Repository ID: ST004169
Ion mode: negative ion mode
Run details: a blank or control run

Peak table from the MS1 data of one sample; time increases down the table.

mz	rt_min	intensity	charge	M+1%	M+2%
84.008	11.58	1.7e6	-	-	-
86.023	11.72	1.2e6	-	-	-
87.044	11.75	8.1e5	-	-	-
101.059	11.95	1.5e6	-	-	-
106.040	11.98	3.4e5	-	-	-
166.053	12.09	2.3e6	-	-	-
118.003	12.12	4.5e6	-	-	-
136.998	12.12	1.9e6	-	-	-
94.979	12.25	2.3e6	-	-	-
139.997	12.29	4.8e5	-	-	-
150.000	12.29	1.8e5	-	-	-
133.003	12.59	6.2e5	-	-	-
150.001	12.59	1.9e5	-	-	-
176.009	12.63	7.0e6	1	7	-
184.936	12.63	2.9e5	-	-	-
203.020	12.66	9.2e6	1	8	-
118.003	12.66	4.8e6	-	-	-
116.927	12.66	4.7e5	-	-	-
235.939	12.66	2.3e5	-	-	-
84.008	12.70	1.5e6	-	-	-
94.979	12.80	2.3e6	-	-	-
86.023	12.80	1.3e6	1	4	-
118.003	12.83	4.2e6	-	-	-
166.053	12.83	2.3e6	-	-	-
101.059	12.83	1.5e6	-	-	-
137.011	12.87	2.2e5	-	-	-
118.003	13.06	4.2e6	-	-	-
118.003	13.37	4.3e6	-	-	-
222.041	13.41	4.0e5	-	-	-
101.059	13.47	1.5e6	-	-	-
145.998	13.51	6.2e5	-	-	-
84.008	13.54	1.5e6	-	-	-
137.011	13.57	2.2e5	-	-	-
118.003	13.74	3.8e6	-	-	-
84.008	13.74	1.6e6	-	-	-
106.040	13.78	1.9e5	-	-	-
166.053	13.80	2.3e6	-	-	-
101.059	13.91	1.6e6	-	-	-
87.044	13.94	7.8e5	-	-	-
94.979	13.98	2.3e6	-	-	-
87.044	14.18	7.8e5	-	-	-
118.003	14.21	3.6e6	-	-	-
238.890	14.28	5.7e5	-	-	-
101.059	14.35	1.5e6	-	-	-
84.008	14.39	1.6e6	-	-	-
265.147	14.42	1.7e5	-	-	-
87.044	14.52	7.9e5	-	-	-
118.003	14.59	3.3e6	-	-	-
101.059	14.85	1.5e6	-	-	-
106.040	14.89	2.2e5	-	-	-
109.003	15.20	9.0e5	-	-	-
118.003	15.26	3.0e6	-	-	-
94.979	15.33	2.2e6	-	-	-
101.059	15.40	1.5e6	-	-	-
94.979	15.60	2.1e6	-	-	-
86.023	15.64	9.9e5	-	-	-
89.023	15.67	1.4e6	-	-	-
101.059	15.70	1.6e6	-	-	-
80.010	15.70	4.4e5	-	-	-
400.866	15.70	2.3e5	-	-	-
248.972	15.73	6.5e6	-	-	-
118.003	15.73	4.0e6	-	-	-
100.984	15.73	3.2e6	-	-	-
136.998	15.73	2.1e6	-	-	-
96.968	15.73	1.1e6	-	-	-
144.974	15.73	8.7e5	-	-	-
162.959	15.73	7.8e5	-	-	-
228.931	15.73	4.6e5	-	-	-
184.967	15.73	3.1e5	-	-	-
166.956	15.73	2.6e5	-	-	-
198.014	15.73	2.5e5	-	-	-
334.895	15.73	2.3e5	-	-	-
122.966	15.73	2.3e5	-	-	-
188.938	15.73	2.1e5	-	-	-
106.040	15.76	4.2e5	-	-	-
268.923	15.76	2.3e5	-	-	-
109.941	15.80	2.0e5	-	-	-
111.019	15.86	5.0e5	-	-	-
222.041	15.86	2.0e5	-	-	-
118.003	15.90	2.8e6	-	-	-
94.979	15.90	2.3e6	-	-	-
100.003	15.90	1.4e6	-	-	-
84.008	16.04	1.3e6	-	-	-
118.003	16.23	2.7e6	-	-	-
137.011	16.23	1.7e5	-	-	-
89.023	16.30	1.2e6	-	-	-
101.059	16.34	1.5e6	-	-	-
100.003	16.41	1.4e6	-	-	-
136.998	16.41	1.1e6	-	-	-
100.984	16.48	1.3e6	-	-	-
106.040	16.62	4.5e5	-	-	-
94.979	16.71	2.2e6	-	-	-
166.053	16.71	2.0e6	-	-	-
101.059	16.71	1.5e6	-	-	-
84.008	16.71	1.3e6	-	-	-
118.003	16.75	2.2e6	-	-	-
101.059	17.03	1.5e6	-	-	-
118.003	17.09	2.3e6	-	-	-
84.008	17.09	1.3e6	-	-	-
86.023	17.23	8.8e5	-	-	-
101.059	17.27	1.4e6	-	-	-
84.008	17.27	1.1e6	-	-	-
87.044	17.27	6.8e5	-	-	-
118.003	17.34	2.2e6	-	-	-
94.979	17.34	2.1e6	-	-	-
84.008	17.34	1.3e6	-	-	-
118.003	17.55	1.9e6	-	-	-
94.979	17.58	2.0e6	-	-	-
106.040	17.79	2.2e5	-	-	-
100.984	17.82	8.4e5	-	-	-
87.044	17.86	6.0e5	-	-	-
222.041	17.86	1.7e5	-	-	-
106.040	17.96	3.1e5	-	-	-
101.059	18.00	1.4e6	-	-	-
84.008	18.04	1.2e6	-	-	-
118.003	18.25	1.6e6	-	-	-
84.008	18.28	1.3e6	-	-	-
100.984	18.57	7.3e5	-	-	-
87.044	18.64	6.5e5	-	-	-
94.992	18.67	7.5e5	-	-	-
94.979	18.78	1.9e6	-	-	-
84.008	18.92	1.1e6	-	-	-
94.992	19.13	8.5e5	-	-	-
121.028	19.16	1.2e6	-	-	-
84.008	19.16	1.1e6	-	-	-
94.992	19.41	8.8e5	-	-	-
87.044	19.41	6.6e5	-	-	-
101.059	19.65	1.4e6	-	-	-
94.979	19.69	1.9e6	-	-	-
84.008	19.76	1.1e6	-	-	-
101.059	20.04	1.4e6	-	-	-
87.044	20.37	6.2e5	-	-	-
94.992	20.83	9.8e5	-	-	-
87.044	20.83	5.7e5	-	-	-
116.927	20.87	2.4e5	-	-	-
121.028	20.90	1.1e6	-	-	-
84.008	20.90	9.1e5	-	-	-
84.008	21.15	1.0e6	-	-	-
143.106	21.40	1.4e6	-	-	-
120.971	21.43	3.5e5	-	-	-
143.106	21.57	1.4e6	-	-	-
87.044	21.79	5.2e5	-	-	-
94.992	21.86	1.1e6	-	-	-
83.024	21.90	3.1e5	-	-	-
328.924	22.07	2.3e5	-	-	-
143.106	22.18	1.3e6	-	-	-
172.969	22.25	3.2e5	-	-	-
250.947	22.29	2.6e5	-	-	-
84.008	22.47	8.0e5	-	-	-
84.008	22.65	7.3e5	-	-	-
116.927	22.65	2.5e5	-	-	-
90.970	22.79	3.5e5	-	-	-
106.040	22.87	5.0e5	-	-	-
130.945	22.87	2.0e5	-	-	-
320.042	22.94	2.1e6	-	-	-
166.014	22.94	9.2e5	-	-	-
100.984	22.94	6.1e5	-	-	-
249.052	22.94	4.2e5	-	-	-
283.047	22.94	3.5e5	-	-	-
305.032	22.94	3.4e5	-	-	-
361.094	22.94	2.4e5	-	-	-
338.053	22.94	2.4e5	-	-	-
340.094	22.94	2.2e5	-	-	-
330.027	22.94	2.2e5	-	-	-
352.094	22.94	2.2e5	-	-	-
149.985	22.94	2.0e5	-	-	-
208.025	22.97	1.3e8	1	11	-
251.031	22.97	1.3e7	1	13	-
232.036	22.97	1.2e6	1	16	-
277.183	22.97	4.1e5	-	-	-
390.048	22.97	3.8e5	-	-	-
248.580	22.97	3.5e5	-	-	-
265.147	22.97	3.2e5	-	-	-
235.120	22.97	3.0e5	-	-	-
174.980	22.97	2.2e5	-	-	-
264.034	22.97	2.0e5	-	-	-
180.030	23.00	3.9e7	1	9	-
207.041	23.00	4.5e6	1	16	-
185.993	23.00	2.4e6	1	9	-
311.167	23.00	1.3e6	1	18	-
181.027	23.00	7.6e5	-	-	-
208.033	23.00	5.8e5	-	-	-
248.079	23.00	5.8e5	-	-	-
149.998	23.00	3.6e5	-	-	-
252.027	23.00	3.3e5	-	-	-
297.152	23.00	3.0e5	-	-	-
352.041	23.00	2.5e5	-	-	-
271.047	23.00	2.3e5	-	-	-
349.021	23.04	5.0e7	1	17	2
118.003	23.04	3.1e7	1	4	-
126.969	23.04	6.6e5	-	-	-
149.999	23.04	4.4e5	-	-	-
149.987	23.04	4.3e5	-	-	-
187.512	23.04	3.5e5	-	-	-
299.042	23.04	3.3e5	-	-	-
377.016	23.04	3.1e5	-	-	-
93.008	23.04	3.0e5	-	-	-
310.011	23.04	2.3e5	-	-	-
172.956	23.04	2.0e5	-	-	-
174.006	23.07	5.9e7	2	16	-
